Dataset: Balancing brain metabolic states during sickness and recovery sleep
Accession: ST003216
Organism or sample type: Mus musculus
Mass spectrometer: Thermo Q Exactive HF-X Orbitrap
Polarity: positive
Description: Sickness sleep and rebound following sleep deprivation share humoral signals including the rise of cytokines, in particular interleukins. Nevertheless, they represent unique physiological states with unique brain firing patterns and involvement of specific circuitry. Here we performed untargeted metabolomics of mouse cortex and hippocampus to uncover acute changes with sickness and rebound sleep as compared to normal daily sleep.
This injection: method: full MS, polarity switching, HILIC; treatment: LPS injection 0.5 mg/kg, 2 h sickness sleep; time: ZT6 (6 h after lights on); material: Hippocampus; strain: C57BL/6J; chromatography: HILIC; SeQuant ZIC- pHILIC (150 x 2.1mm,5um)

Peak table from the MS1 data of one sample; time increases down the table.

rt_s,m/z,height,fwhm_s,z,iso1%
334,206.103,4.4e5,7,-,-
334,164.093,4.4e5,8,-,-
334,100.050,4.3e5,5,-,-
334,171.076,4.2e5,28,-,-
334,209.103,3.9e5,5,-,-
334,176.092,3.8e5,5,-,-
334,143.082,3.7e5,5,-,-
334,100.039,3.2e5,6,-,-
334,180.087,3.0e5,5,-,-
334,141.066,2.9e5,7,-,-
334,150.066,2.9e5,10,-,-
336,344.352,3.4e5,26,1,32
337,131.053,2.9e5,49,-,-
339,239.139,4.7e6,26,-,-
339,98.071,1.1e6,5,-,-
339,103.087,5.6e5,5,-,-
339,110.071,5.1e5,5,-,-
339,280.139,2.9e5,12,-,-
342,172.060,7.0e5,28,-,-
342,228.098,4.4e5,15,-,-
343,112.050,2.1e6,16,1,5
344,184.064,3.2e5,18,-,-
345,194.048,5.4e5,23,-,-
347,212.089,7.6e5,6,-,-
347,204.117,6.7e5,7,-,-
348,239.139,4.7e6,161,1,13
349,148.060,1.5e6,43,-,-
350,157.061,2.5e6,6,-,-
351,85.028,1.6e6,11,-,-
351,204.127,9.6e5,9,-,-
352,262.165,4.0e6,16,1,12
352,126.066,3.8e5,15,-,-
354,162.076,6.1e6,5,-,-
354,125.071,4.1e6,61,-,-
354,157.061,3.6e6,24,-,-
354,241.154,2.9e6,89,-,-
354,204.116,1.2e6,15,-,-
354,212.089,8.2e5,17,-,-
354,146.980,4.6e5,83,-,-
354,161.096,3.6e5,175,-,-
356,210.079,2.9e5,46,-,-
357,343.189,5.1e5,19,-,-
358,322.106,1.3e6,20,-,-
358,173.128,2.7e5,16,-,-
359,118.075,6.8e5,17,-,-
359,313.175,4.0e5,131,-,-
359,118.083,3.0e5,19,-,-
360,85.028,4.0e6,11,1,4
360,190.107,2.4e6,41,-,-
360,204.128,1.8e6,23,1,14
360,204.107,4.5e5,10,-,-
360,204.136,4.3e5,7,-,-
361,144.102,1.2e6,18,-,-
361,370.233,6.8e5,12,-,-
361,205.082,2.9e5,24,-,-
362,145.049,1.7e6,12,1,9
362,116.071,1.3e6,16,-,-
362,205.121,1.0e6,16,-,-
362,544.456,9.0e5,104,-,-
362,132.114,7.8e5,12,-,-
362,212.071,7.5e5,25,-,-
362,139.112,5.4e5,12,-,-
362,132.106,3.3e5,10,-,-
364,98.071,4.8e6,8,-,-
364,112.087,2.2e6,5,-,-
364,110.071,1.6e6,5,-,-
364,83.060,1.1e6,20,-,-
364,97.076,1.1e6,6,-,-
364,126.066,9.2e5,6,-,-
364,118.096,9.0e5,10,-,-
364,268.104,7.8e5,5,-,-
364,113.071,7.8e5,5,-,-
364,84.056,7.7e5,9,-,-
364,95.060,7.2e5,6,-,-
364,172.116,7.0e5,183,-,-
364,111.055,6.5e5,21,-,-
364,129.066,5.5e5,5,-,-
364,139.122,5.3e5,15,-,-
364,193.133,4.9e5,199,-,-
364,102.066,4.5e5,9,-,-
364,125.082,4.3e5,12,-,-
364,150.066,4.0e5,16,-,-
364,118.089,3.8e5,10,-,-
364,429.088,3.6e5,187,-,-
364,242.158,3.3e5,70,-,-
364,127.087,3.1e5,16,-,-
364,163.075,2.9e5,6,-,-
364,147.080,2.9e5,18,-,-
364,119.085,2.8e5,26,-,-
365,84.044,1.3e6,17,-,-
365,204.139,5.2e5,12,-,-
365,119.083,2.9e5,16,-,-
366,201.087,5.7e5,27,-,-
366,276.195,5.6e5,199,-,-
366,239.106,2.8e5,91,-,-
366,377.250,2.8e5,32,-,-
367,85.028,2.6e6,8,-,-
367,204.148,1.1e6,14,-,-
367,383.217,3.4e5,55,-,-
368,130.086,9.9e5,25,-,-
